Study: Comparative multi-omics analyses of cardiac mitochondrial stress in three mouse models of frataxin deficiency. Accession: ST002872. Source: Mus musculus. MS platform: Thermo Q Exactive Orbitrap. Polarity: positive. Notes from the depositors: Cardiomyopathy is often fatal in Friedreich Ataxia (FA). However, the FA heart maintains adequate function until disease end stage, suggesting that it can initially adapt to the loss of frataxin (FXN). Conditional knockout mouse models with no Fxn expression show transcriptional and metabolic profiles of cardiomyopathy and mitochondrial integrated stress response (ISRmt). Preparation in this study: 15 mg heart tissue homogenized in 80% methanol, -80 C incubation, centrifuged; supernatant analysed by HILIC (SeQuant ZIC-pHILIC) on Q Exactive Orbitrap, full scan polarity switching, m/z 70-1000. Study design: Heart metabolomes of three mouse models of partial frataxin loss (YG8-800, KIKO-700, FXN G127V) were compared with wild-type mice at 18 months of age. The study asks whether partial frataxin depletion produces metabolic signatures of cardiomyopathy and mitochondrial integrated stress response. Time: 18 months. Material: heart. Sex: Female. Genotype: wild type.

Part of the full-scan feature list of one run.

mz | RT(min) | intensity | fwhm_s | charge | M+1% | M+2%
300.202 | 2.49 | 4.8e6 | 10 | 1 | 13 | 2
283.175 | 2.49 | 2.1e6 | 10 | 1 | 12 | -
88.076 | 2.49 | 2.1e6 | 4 | - | - | -
328.233 | 2.49 | 1.5e6 | 10 | 1 | 15 | -
305.157 | 2.49 | 1.1e6 | 8 | 1 | 13 | -
171.149 | 2.53 | 2.0e6 | 38 | - | - | -
239.149 | 2.58 | 3.8e6 | 9 | 1 | 11 | 1
284.207 | 2.58 | 2.7e6 | 9 | 1 | 12 | 1
256.175 | 2.58 | 2.7e6 | 9 | 1 | 11 | -
81.045 | 2.58 | 2.2e6 | 63 | - | - | -
261.131 | 2.58 | 1.3e6 | 8 | 1 | 10 | -
88.076 | 2.60 | 2.4e7 | 10 | 1 | 0 | -
89.079 | 2.60 | 1.1e6 | 10 | 1 | 6 | -
192.160 | 2.62 | 2.3e6 | 12 | 1 | 9 | -
195.123 | 2.73 | 5.3e6 | 9 | 1 | 9 | 1
240.180 | 2.73 | 2.3e6 | 9 | 1 | 10 | -
217.105 | 2.73 | 1.3e6 | 9 | 1 | 8 | -
212.149 | 2.73 | 9.6e5 | 9 | 1 | 9 | -
220.118 | 2.77 | 5.3e5 | 9 | 1 | 9 | -
114.091 | 2.79 | 1.3e6 | 69 | - | - | -
316.248 | 2.79 | 1.1e6 | 16 | 1 | 16 | -
198.053 | 2.83 | 6.2e5 | 8 | 1 | 6 | -
239.079 | 2.83 | 6.2e5 | 9 | 1 | 7 | -
226.084 | 2.83 | 5.9e5 | 8 | 1 | 8 | -
146.081 | 2.94 | 1.1e6 | 8 | 1 | 6 | -
288.217 | 2.99 | 6.8e6 | 6 | 1 | 16 | 1
151.097 | 2.99 | 2.3e6 | 5 | 1 | 6 | -
131.082 | 2.99 | 8.5e5 | 8 | 1 | 5 | -
168.123 | 2.99 | 8.4e5 | 5 | - | - | -
173.078 | 2.99 | 6.0e5 | 5 | - | - | -
90.055 | 3.01 | 1.2e7 | 10 | 1 | 4 | -
286.201 | 3.01 | 5.8e5 | 6 | 1 | 15 | -
161.092 | 3.01 | 5.5e5 | 5 | - | - | -
247.167 | 3.03 | 3.0e6 | 10 | 1 | 13 | -
124.087 | 3.03 | 9.6e5 | 12 | 1 | 6 | 3
332.243 | 3.03 | 8.6e5 | 8 | 1 | 18 | -
274.201 | 3.03 | 6.1e5 | 7 | 1 | 13 | -
298.097 | 3.16 | 7.7e5 | 30 | - | - | -
114.066 | 3.33 | 4.8e6 | 65 | - | - | -
146.081 | 3.35 | 3.3e6 | 5 | - | - | -
